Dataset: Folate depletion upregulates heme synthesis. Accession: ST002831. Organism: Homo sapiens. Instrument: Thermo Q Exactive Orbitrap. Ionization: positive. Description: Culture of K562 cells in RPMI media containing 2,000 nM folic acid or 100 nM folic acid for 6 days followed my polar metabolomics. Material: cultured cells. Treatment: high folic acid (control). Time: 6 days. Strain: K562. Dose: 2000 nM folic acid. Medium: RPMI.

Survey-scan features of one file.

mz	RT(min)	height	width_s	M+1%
375.115	11.32	1.1e7	13	14
427.096	11.32	3.6e6	13	15
277.103	11.39	2.5e6	13	11
242.642	11.50	7.8e6	20	23
340.081	11.61	5.3e6	15	10
169.097	11.68	3.0e6	28	9
635.142	11.76	2.3e6	11	31
613.159	11.79	3.1e7	13	26
307.083	11.79	2.9e7	15	24
308.082	11.79	1.8e6	15	27
263.087	11.90	2.7e6	13	10
484.976	11.97	1.4e7	13	10
502.003	11.97	5.8e6	13	11
118.086	11.97	2.8e6	183	-
506.944	11.97	2.0e6	13	21
212.095	12.01	1.1e7	161	-
276.196	12.01	2.8e6	530	-
322.993	12.12	1.2e7	17	6
341.003	12.12	3.8e6	17	7
74.097	12.16	4.7e6	11	5
390.103	12.16	2.6e6	13	15
215.016	12.23	2.3e6	17	7
483.992	12.26	4.8e6	15	10
189.160	12.52	1.8e6	18	9
116.071	12.81	2.1e6	20	7
133.097	12.81	2.0e6	18	6
184.074	12.92	3.7e6	26	-
523.999	12.96	3.2e6	20	12
137.071	13.47	8.5e7	33	8
74.097	13.47	1.9e6	17	5
322.077	13.54	8.3e6	13	13
344.059	13.54	4.7e6	11	12
246.181	13.90	4.7e6	22	12
147.113	13.98	7.8e6	18	7
130.087	13.98	5.2e6	18	6
118.086	14.45	2.6e6	72	-
175.119	14.59	1.8e8	26	7
176.117	14.59	2.4e6	28	7
158.093	14.59	2.0e6	26	6
185.127	14.63	3.6e6	26	-
